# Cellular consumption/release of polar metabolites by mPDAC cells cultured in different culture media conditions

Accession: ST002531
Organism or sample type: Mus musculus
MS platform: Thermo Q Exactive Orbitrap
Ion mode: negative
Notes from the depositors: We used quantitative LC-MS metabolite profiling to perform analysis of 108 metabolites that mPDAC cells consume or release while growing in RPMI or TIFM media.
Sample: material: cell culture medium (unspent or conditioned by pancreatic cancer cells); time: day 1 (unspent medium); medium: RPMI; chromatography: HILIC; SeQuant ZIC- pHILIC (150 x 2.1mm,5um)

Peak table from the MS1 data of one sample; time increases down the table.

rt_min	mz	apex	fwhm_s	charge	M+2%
9.71	184.074	4.8e4	23	-	-
9.71	395.753	3.5e4	14	-	-
9.71	124.002	3.3e4	21	-	-
9.71	223.058	3.1e4	9	-	-
9.71	133.802	3.0e4	12	-	-
9.71	167.061	3.0e4	16	-	-
9.71	185.966	2.4e4	22	-	-
9.73	123.049	1.9e5	27	-	-
9.73	445.086	1.3e5	15	-	-
9.73	347.110	1.3e5	9	-	-
9.73	83.014	1.2e5	15	-	-
9.73	147.067	1.0e5	7	-	-
9.73	227.067	9.3e4	9	-	-
9.73	73.030	9.0e4	16	-	-
9.73	205.037	7.4e4	34	-	-
9.73	417.191	5.1e4	23	-	-
9.73	552.195	4.9e4	8	-	-
9.73	753.666	4.5e4	22	-	-
9.73	188.094	4.3e4	11	-	-
9.73	115.603	3.7e4	34	-	-
9.73	206.251	3.7e4	7	-	-
9.73	85.214	3.4e4	16	-	-
9.73	320.557	3.2e4	28	-	-
9.73	93.443	2.8e4	9	-	-
9.73	108.137	2.7e4	31	-	-
9.73	72.994	2.0e4	12	-	-
9.75	125.025	2.0e5	29	-	-
9.75	204.058	1.4e5	33	-	-
9.75	94.972	6.3e4	22	-	-
9.75	122.026	5.5e4	33	-	-
9.75	239.067	5.4e4	7	-	-
9.75	350.364	5.1e4	20	-	-
9.75	362.011	4.7e4	18	-	-
9.75	179.033	4.4e4	11	-	-
9.75	166.063	4.4e4	8	-	-
9.75	187.043	4.4e4	32	-	-
9.75	403.106	4.0e4	11	-	-
9.75	172.062	4.0e4	22	-	-
9.75	248.073	3.9e4	20	-	-
9.75	86.409	3.7e4	31	-	-
